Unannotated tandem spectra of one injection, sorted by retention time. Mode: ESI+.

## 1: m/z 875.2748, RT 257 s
质荷比 相对强度
80.061 15
87.050 21
89.064 100
113.066 12
124.083 31
133.088 98
134.090 17
142.092 13
144.083 14
146.100 32
155.100 11
168.094 12
177.114 64
199.126 27
207.059 19
221.139 51
243.159 26
265.163 31
298.183 12
309.196 20
340.207 15
353.225 14
397.255 27
506.592 13
530.321 14
635.389 15
862.197 14
873.749 19

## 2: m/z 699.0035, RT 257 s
质荷比 相对强度
80.058 12
87.050 24
89.064 83
90.067 9
102.072 22
113.064 8
117.094 15
124.084 34
133.089 100
144.081 10
146.099 29
155.102 13
166.092 15
168.110 32
175.100 8
177.115 88
188.105 11
190.124 9
199.128 26
210.119 12
221.140 36
232.132 16
243.155 22
254.144 8
265.165 15
695.986 11
696.187 7
696.400 9

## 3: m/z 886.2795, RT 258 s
质荷比 相对强度
89.063 100
102.070 20
113.063 12
117.090 25
124.083 31
133.088 91
135.090 14
144.081 32
146.095 12
166.088 19
168.111 17
175.092 14
177.112 43
179.127 12
199.128 26
208.136 13
221.138 53
228.075 12
243.153 29
279.818 19
280.177 23
309.026 14
390.945 13
605.676 14
617.381 12
710.427 16
771.458 12
884.746 18

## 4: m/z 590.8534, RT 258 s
质荷比 相对强度
80.059 21
87.048 18
89.064 97
102.071 39
107.074 4
117.095 8
124.084 42
131.073 4
133.089 100
134.091 5
144.080 8
146.095 25
155.101 32
164.107 6
166.091 11
168.110 18
175.096 5
177.114 62
178.117 6
188.104 7
190.120 6
199.127 16
210.118 7
212.135 5
221.140 25
243.153 10
265.164 9

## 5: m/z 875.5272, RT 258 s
质荷比 相对强度
80.058 18
87.048 19
89.064 34
117.095 37
133.089 100
175.108 13
177.117 38
178.118 15
181.074 14
187.091 13
212.137 25
221.138 30
232.135 20
243.154 20
254.147 12
265.162 31
309.192 30
353.204 15
507.302 19
682.664 14
746.100 13
748.345 17
789.631 13
811.504 13
838.140 13
871.267 13
873.363 17
875.521 19

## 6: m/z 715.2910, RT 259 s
质荷比 相对强度
80.059 12
87.047 19
89.064 60
102.071 10
117.095 11
124.083 24
131.069 7
133.088 100
144.080 7
146.096 22
155.101 14
166.091 8
168.107 11
177.113 49
188.106 6
190.116 9
199.126 21
210.115 8
221.139 30
232.131 11
243.150 8
254.143 6
265.163 9
297.125 17
309.188 7
583.251 34
584.250 18
715.291 17

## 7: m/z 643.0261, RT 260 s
质荷比 相对强度
80.059 27
87.047 19
89.063 97
90.065 9
102.071 32
124.083 39
133.087 100
134.092 11
144.079 37
146.094 15
155.100 22
166.091 25
168.107 17
175.094 12
177.113 59
188.107 23
190.123 15
204.773 9
207.788 9
210.118 28
221.140 16
232.128 9
254.141 10
265.143 10
276.156 10
277.090 9
279.814 9
643.029 16

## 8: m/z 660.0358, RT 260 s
质荷比 相对强度
87.047 13
89.063 94
102.071 27
117.095 18
120.080 13
124.085 28
133.088 100
144.080 24
146.096 38
155.101 15
166.090 40
168.107 15
177.112 81
188.102 30
219.117 11
221.138 23
232.131 19
235.795 12
251.080 12
265.137 18
265.156 14
309.170 13
656.704 11
657.031 31
657.194 15
657.364 37
657.526 19
657.865 17

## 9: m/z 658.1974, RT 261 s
质荷比 相对强度
80.058 20
87.048 30
89.063 82
102.070 29
117.092 16
124.084 30
131.071 15
133.087 100
134.090 10
144.077 19
146.096 27
155.099 12
166.091 26
168.108 19
175.093 11
177.112 95
188.103 30
190.119 13
199.126 13
210.116 13
219.116 11
221.136 42
232.128 10
243.151 9
254.139 12
265.164 11
294.828 9
298.165 8

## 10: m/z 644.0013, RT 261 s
质荷比 相对强度
80.059 27
87.047 28
89.064 100
90.065 9
102.071 53
117.095 14
124.083 43
131.074 9
133.087 94
134.091 7
144.077 12
146.096 37
155.099 18
166.090 11
168.105 14
175.097 10
177.112 65
188.102 7
190.119 13
193.111 7
199.126 24
210.114 13
221.137 34
232.124 6
243.148 16
254.139 7
265.160 8
644.008 10

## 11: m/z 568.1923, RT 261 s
质荷比 相对强度
80.059 38
87.047 15
89.063 88
90.067 6
102.071 34
117.094 8
124.082 50
133.087 100
144.076 15
146.096 44
155.101 24
166.091 6
168.107 20
175.090 6
177.112 56
178.113 4
188.104 17
190.121 7
193.111 5
199.123 9
210.117 4
221.137 15
232.129 7
233.072 6
243.148 5
251.076 5
283.172 5

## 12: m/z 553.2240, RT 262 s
质荷比 相对强度
80.058 36
87.046 22
89.063 93
90.067 7
102.071 46
111.074 9
117.092 16
124.083 50
131.068 11
133.087 100
144.079 8
146.097 40
155.101 24
166.092 8
177.113 57
188.106 13
199.126 7
221.138 25
243.147 10
251.080 7
265.161 8
395.216 13
413.230 25
431.241 7
493.184 16
529.209 37
530.207 10
531.201 8

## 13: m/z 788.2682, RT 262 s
质荷比 相对强度
80.061 25
87.047 11
89.064 100
102.072 34
113.062 11
117.093 32
124.081 41
133.087 95
146.094 12
155.100 17
166.093 13
168.107 17
175.094 17
177.113 48
188.114 15
190.124 17
199.128 12
211.118 13
212.135 22
221.138 41
222.138 12
234.144 13
243.149 11
265.165 27
272.152 11
397.239 11
525.268 12
784.443 19

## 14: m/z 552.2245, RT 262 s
质荷比 相对强度
80.059 24
87.045 8
89.064 97
102.071 52
124.082 22
133.087 70
144.080 14
146.094 15
155.099 26
168.104 11
175.092 10
177.113 34
188.103 10
199.123 10
221.137 17
232.129 11
349.062 9
395.216 12
413.230 55
414.236 15
431.237 14
493.188 25
494.182 8
511.197 28
513.196 10
529.161 8
529.208 100
530.215 31

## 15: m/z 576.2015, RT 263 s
质荷比 相对强度
80.059 17
87.048 17
89.064 96
102.071 36
111.076 5
115.076 4
124.083 30
131.071 9
133.088 100
134.091 6
137.064 5
144.075 9
146.096 19
155.099 12
166.092 14
168.109 24
175.095 10
177.113 53
188.104 11
199.126 10
207.049 4
210.114 6
221.135 18
240.106 4
243.151 6
249.118 4
254.141 5
265.155 7

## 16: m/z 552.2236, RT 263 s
质荷比 相对强度
80.059 14
87.051 9
89.063 36
102.071 9
117.094 11
124.081 13
133.088 27
146.095 19
155.099 9
175.088 7
177.113 17
199.129 9
221.141 6
254.141 10
377.215 6
395.221 21
413.232 36
431.242 25
449.251 8
493.186 12
494.183 11
511.197 28
512.197 7
529.211 100
530.208 40
531.203 9
531.246 8
547.224 6

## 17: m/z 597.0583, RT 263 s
质荷比 相对强度
80.059 20
87.048 10
89.064 74
102.071 46
115.074 4
117.095 6
124.083 48
133.088 100
134.090 8
137.065 5
144.078 8
146.095 31
155.100 25
164.106 5
166.093 15
168.107 18
175.096 7
177.113 52
188.104 7
199.126 17
207.051 6
221.139 16
243.153 6
254.140 6
265.146 5
309.186 5
353.205 4
591.758 5

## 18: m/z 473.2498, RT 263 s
质荷比 相对强度
107.092 9
133.085 7
137.135 8
148.126 11
149.135 13
161.094 8
162.136 8
191.142 7
196.086 8
225.034 9
229.151 12
229.193 7
233.072 10
279.011 9
289.218 7
301.216 7
320.112 10
336.083 8
343.083 7
357.275 100
358.277 38
359.275 7
369.987 7
373.918 7
375.282 12
406.234 11
426.949 8
458.530 9

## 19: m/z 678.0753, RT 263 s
质荷比 相对强度
80.060 14
87.047 29
89.064 100
102.070 20
115.079 8
124.084 17
131.072 9
133.088 77
144.079 23
146.096 22
155.100 16
166.093 7
168.108 21
177.112 61
178.112 10
190.118 11
199.128 9
210.110 7
221.137 21
232.130 19
243.146 7
251.146 7
254.136 6
265.163 7
309.185 14
587.001 7
674.369 6
676.042 7

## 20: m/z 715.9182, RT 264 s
质荷比 相对强度
87.047 16
89.064 44
102.071 41
124.083 59
133.088 100
144.078 11
155.105 15
164.104 17
177.113 47
178.121 13
189.046 11
189.168 14
190.123 21
210.115 18
212.135 13
219.127 12
221.137 23
243.158 15
254.138 21
297.125 16
299.135 12
311.191 12
380.951 11
424.224 11
447.055 11
468.006 11
583.250 12
713.085 13

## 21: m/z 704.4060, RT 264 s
质荷比 相对强度
80.059 24
87.048 27
89.062 77
90.069 24
93.073 16
102.071 38
117.090 15
124.082 51
133.088 74
134.090 15
146.097 54
155.098 37
166.092 15
175.096 19
177.113 100
197.141 14
210.113 16
212.140 14
221.142 56
262.130 14
265.166 20
309.152 13
310.793 13
563.237 14
644.000 45
701.390 31
701.719 15
702.044 16

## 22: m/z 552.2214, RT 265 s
质荷比 相对强度
80.060 13
89.064 22
102.071 16
124.066 5
124.084 9
130.092 5
133.085 21
135.102 4
144.078 8
146.096 18
155.099 7
168.107 6
177.116 12
207.056 6
335.047 5
377.856 5
395.223 15
413.232 33
414.234 6
431.247 17
449.257 9
493.185 12
511.200 21
512.199 7
529.210 100
530.216 30
531.190 6
531.214 5

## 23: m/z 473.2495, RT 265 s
质荷比 相对强度
116.960 4
119.092 4
135.120 9
149.134 11
182.035 4
189.166 4
191.149 4
195.140 7
197.928 6
201.161 6
219.786 6
251.099 5
357.231 9
357.274 100
358.279 21
368.886 6
375.290 8
376.283 5
388.893 5
394.041 5
402.007 4
414.499 5
431.275 4
440.208 8
448.140 5
462.145 5
469.744 4

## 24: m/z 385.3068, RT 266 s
质荷比 相对强度
79.059 8
81.076 4
93.072 5
95.091 7
109.105 12
113.095 8
119.088 7
121.105 13
123.123 6
135.121 10
143.090 5
147.118 12
171.122 5
189.158 6
191.828 7
201.162 5
223.803 6
244.986 9
254.105 5
255.199 6
269.131 6
282.212 5
325.225 5
345.115 5
349.283 10
353.075 5
367.293 9
385.303 100

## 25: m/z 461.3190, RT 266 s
质荷比 相对强度
77.043 2
97.024 2
123.085 2
221.142 2
243.097 2
244.233 4
253.095 3
253.132 2
271.130 3
275.164 3
277.949 2
298.125 3
303.200 2
317.187 2
320.932 2
339.075 2
342.189 3
359.238 2
362.199 3
365.201 2
413.696 3
414.291 2
423.111 3
449.309 3
458.317 10
458.807 6
459.321 7
461.322 100

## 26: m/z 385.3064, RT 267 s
质荷比 相对强度
84.966 6
133.105 6
135.118 7
137.096 8
145.111 7
175.149 11
185.130 6
197.134 7
199.052 6
200.176 6
203.176 5
215.181 12
218.175 5
253.193 6
273.218 5
283.254 7
293.065 5
293.221 10
303.233 5
312.254 6
326.163 6
329.018 7
349.275 5
350.284 10
354.156 5
367.294 16
383.212 7
385.306 100

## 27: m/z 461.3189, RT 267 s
质荷比 相对强度
97.107 6
154.939 5
190.965 6
199.149 6
237.100 6
269.125 6
294.883 6
306.135 6
315.812 6
319.141 10
321.227 6
336.169 9
348.973 6
358.073 6
359.045 7
392.271 8
395.103 6
395.349 6
398.478 14
409.278 7
411.145 8
411.953 6
421.005 8
424.104 6
425.028 6
436.108 7
458.309 6
461.321 100

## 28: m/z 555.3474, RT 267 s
质荷比 相对强度
89.062 15
102.070 6
124.084 17
133.090 11
146.096 7
155.101 8
177.111 9
188.102 6
213.159 6
241.193 6
355.204 6
355.261 100
355.344 6
356.262 27
373.200 5
373.272 87
374.273 14
391.292 7
395.224 5
413.222 6
414.238 8
432.248 6
495.201 5
511.199 9
523.075 6
529.205 24
530.211 11
531.216 11

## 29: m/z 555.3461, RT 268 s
质荷比 相对强度
89.063 7
124.087 7
160.122 4
171.116 6
195.135 6
210.131 4
245.152 11
251.132 6
290.164 5
308.173 6
355.259 100
356.262 16
357.270 4
373.220 5
373.270 61
374.273 16
375.269 9
391.285 7
404.079 4
409.297 6
413.235 12
414.229 5
469.373 4
511.198 6
529.197 9
530.215 17

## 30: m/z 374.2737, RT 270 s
质荷比 相对强度
131.089 4
145.102 5
159.120 5
185.133 5
199.148 7
211.148 5
213.164 5
239.181 12
245.154 9
247.168 4
254.202 4
319.240 4
337.249 5
355.262 100
356.265 29
374.275 17

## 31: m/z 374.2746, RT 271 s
质荷比 相对强度
145.103 5
159.118 6
199.149 6
213.165 7
227.180 5
239.179 10
245.154 8
254.202 7
337.250 5
355.261 100
356.264 26
374.274 9

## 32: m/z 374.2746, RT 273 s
质荷比 相对强度
145.103 6
159.118 6
199.148 5
213.164 5
227.179 4
239.179 8
245.153 6
254.202 5
337.251 7
355.261 100
356.264 24
357.267 4
374.274 7

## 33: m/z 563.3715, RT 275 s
质荷比 相对强度
81.059 6
89.065 6
102.068 7
140.018 6
177.112 6
231.088 7
254.919 6
255.086 7
259.095 9
260.117 6
291.313 7
307.030 6
338.117 7
352.161 7
375.095 6
381.245 7
420.238 10
420.852 6
468.769 8
486.998 6
497.199 8
505.167 7
511.681 6
515.238 6
524.230 7
555.037 6
561.736 8
563.373 100

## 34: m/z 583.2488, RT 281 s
质荷比 相对强度
142.944 6
146.099 3
195.092 4
209.108 6
221.141 3
226.104 3
236.094 3
237.105 7
238.112 4
256.142 3
270.105 4
270.127 3
271.099 3
297.124 67
298.127 21
299.132 6
338.970 3
343.145 4
423.212 5
435.174 6
439.091 3
449.200 4
465.225 6
493.188 4
526.177 3
540.244 3
566.227 5
583.253 100

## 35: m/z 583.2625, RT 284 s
质荷比 相对强度
100.994 5
142.943 7
184.850 5
199.028 6
205.096 4
209.111 6
210.114 7
225.103 8
227.121 7
237.098 5
238.110 8
269.136 5
279.120 4
297.124 71
299.144 14
330.164 8
341.159 4
343.167 5
421.170 5
438.191 6
463.221 4
505.223 5
523.244 4
539.064 5
540.279 7
554.234 5
580.989 4
583.257 100

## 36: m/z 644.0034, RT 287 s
质荷比 相对强度
124.084 9
144.078 7
144.962 7
154.066 7
155.111 6
193.119 11
195.135 8
199.131 8
218.831 11
243.157 6
245.000 6
251.123 10
299.139 8
320.651 7
338.933 7
357.139 7
381.039 7
410.722 7
418.094 10
462.054 7
508.269 12
520.620 8
542.180 7
563.335 8
575.978 8
577.707 7
581.045 6
644.008 100

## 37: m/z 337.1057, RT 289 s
质荷比 相对强度
183.059 7
201.044 7
206.002 6
208.999 8
232.971 6
240.019 6
242.927 5
264.112 8
298.947 8
299.993 9
308.159 7
310.838 8
314.988 8
315.071 8
315.885 6
317.190 10
331.221 7
337.105 100

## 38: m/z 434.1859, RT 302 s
质荷比 相对强度
119.090 100
120.094 6
135.083 26
136.083 6
161.099 6
166.043 7
167.007 4
169.051 5
175.050 8
233.084 7
281.143 17
300.114 43
303.117 5
367.149 33
367.652 17
368.155 9
415.213 24
416.213 7
434.187 21

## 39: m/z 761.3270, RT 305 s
质荷比 相对强度
185.007 11
255.146 9
282.116 8
297.123 18
299.140 100
300.119 9
300.141 15
301.147 10
302.172 11
316.150 11
327.110 10
330.938 10
417.013 9
423.170 8
437.203 17
459.949 8
473.176 10
475.168 54
476.178 19
478.706 11
496.220 9
584.261 13
585.267 11
628.824 9
659.007 13
695.031 9
759.084 9
759.301 17

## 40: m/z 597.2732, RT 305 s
质荷比 相对强度
155.101 5
162.056 7
190.049 10
208.058 9
210.120 4
215.022 4
272.138 5
281.139 4
297.131 8
298.133 8
311.143 34
312.041 4
312.141 12
313.152 5
355.265 4
365.899 4
388.306 4
404.657 4
450.871 4
476.078 4
515.760 4
528.811 4
535.838 5
537.290 4
537.876 4
570.055 4
595.275 4
597.274 100

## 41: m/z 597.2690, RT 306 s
质荷比 相对强度
104.113 7
141.023 7
177.117 8
185.144 10
186.122 7
199.130 8
208.062 26
218.201 10
282.202 8
297.129 36
298.127 17
311.142 36
312.141 18
355.259 20
356.264 7
374.147 8
415.180 8
424.986 8
448.986 8
516.055 8
523.607 10
534.074 11
544.049 7
549.113 12
551.940 7
557.721 7
566.029 10
597.274 100

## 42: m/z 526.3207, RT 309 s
质荷比 相对强度
88.045 14
98.991 8
106.054 15
120.990 13
173.021 21
177.116 14
179.182 10
267.275 9
274.938 8
279.074 10
341.245 16
341.305 100
342.311 19
354.295 18
364.310 10
365.345 9
421.268 14
431.275 9
434.414 10
449.290 10
452.897 8
457.999 9
461.087 8
475.294 10
484.970 9
508.299 25
509.312 13
524.373 12

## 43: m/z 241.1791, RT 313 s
质荷比 相对强度
130.972 8
147.088 12
150.979 7
152.972 6
153.129 9
183.178 9
193.081 9
200.962 8
202.951 11
222.201 7
235.055 6
241.181 100

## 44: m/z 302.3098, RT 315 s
质荷比 相对强度
85.021 10
94.070 7
98.991 6
99.993 8
105.034 8
130.001 7
131.034 6
143.993 10
154.970 9
177.132 6
195.942 6
214.051 7
228.966 6
233.055 7
234.040 5
257.120 6
262.933 6
271.998 7
273.123 7
279.907 9
284.232 6
284.302 6
286.000 8
289.982 8
292.085 5
302.308 100

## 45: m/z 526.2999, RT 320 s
质荷比 相对强度
88.046 7
104.089 4
106.046 6
153.028 5
154.049 4
155.014 8
168.004 5
184.072 6
252.896 5
285.276 5
341.307 100
342.030 6
342.306 16
352.892 6
355.185 6
386.869 5
403.835 5
410.957 4
417.889 6
421.272 17
435.245 4
439.378 5
455.106 5
471.457 4
479.414 5
503.042 6
508.304 15
509.308 6

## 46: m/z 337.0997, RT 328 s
质荷比 相对强度
133.069 100
146.049 45
185.002 53
206.957 53
215.874 50
225.064 55
247.163 62
247.939 42
261.930 50
263.140 58
271.787 75
281.072 62
285.845 65
291.173 85
296.805 82
301.119 55
313.196 50
317.139 62
332.214 45

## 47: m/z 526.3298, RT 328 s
质荷比 相对强度
86.108 5
88.048 5
95.090 4
98.987 5
106.058 5
113.134 4
133.105 4
155.022 8
176.962 4
186.141 4
222.241 5
242.046 4
243.114 5
280.308 5
312.995 5
341.306 100
342.306 7
354.294 11
355.311 4
398.973 5
399.022 5
419.234 4
421.270 19
508.295 13
509.307 7

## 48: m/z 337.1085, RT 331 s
质荷比 相对强度
98.077 5
149.015 6
178.063 6
196.021 8
255.010 9
284.111 6
289.032 10
295.191 7
313.117 10
314.225 6
323.056 10
332.205 8
335.152 8
337.105 100

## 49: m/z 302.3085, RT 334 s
质荷比 相对强度
85.031 5
88.045 10
97.108 4
120.092 5
149.138 5
154.949 5
172.956 5
198.187 5
215.210 6
232.921 4
248.022 5
249.263 4
250.946 6
252.242 6
252.274 21
264.277 9
265.276 7
266.279 5
266.962 6
277.092 5
282.280 100
283.196 5
283.285 51
284.296 21
285.304 18
289.122 5
300.287 11
302.306 43

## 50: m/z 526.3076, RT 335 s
质荷比 相对强度
88.044 14
106.054 26
109.097 5
142.939 7
155.014 15
176.082 6
228.039 4
295.940 5
314.809 4
339.287 9
341.304 100
342.310 14
354.302 10
392.288 5
421.270 12
422.283 6
429.244 4
465.134 4
468.948 8
469.432 4
480.986 4
500.529 4
502.112 5
508.236 4
508.302 15
523.014 4
526.312 25

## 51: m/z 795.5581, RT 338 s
质荷比 相对强度
125.091 8
132.992 8
134.972 6
184.076 10
211.110 7
239.023 6
304.966 7
335.005 6
337.096 6
386.350 5
471.821 6
494.718 6
538.521 11
539.520 9
569.974 6
583.549 6
596.360 9
659.083 7
661.123 11
698.834 5
714.127 6
731.062 7
731.932 6
736.014 6
778.049 6
782.366 5
792.595 6
795.549 100

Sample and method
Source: Homo sapiens
Mass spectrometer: impact
Clinical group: healthy
Time: day 18
Extract: ethanol-water (9:1)
Method: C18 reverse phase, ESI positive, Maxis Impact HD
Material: feces
Study: Malawi Legume Study
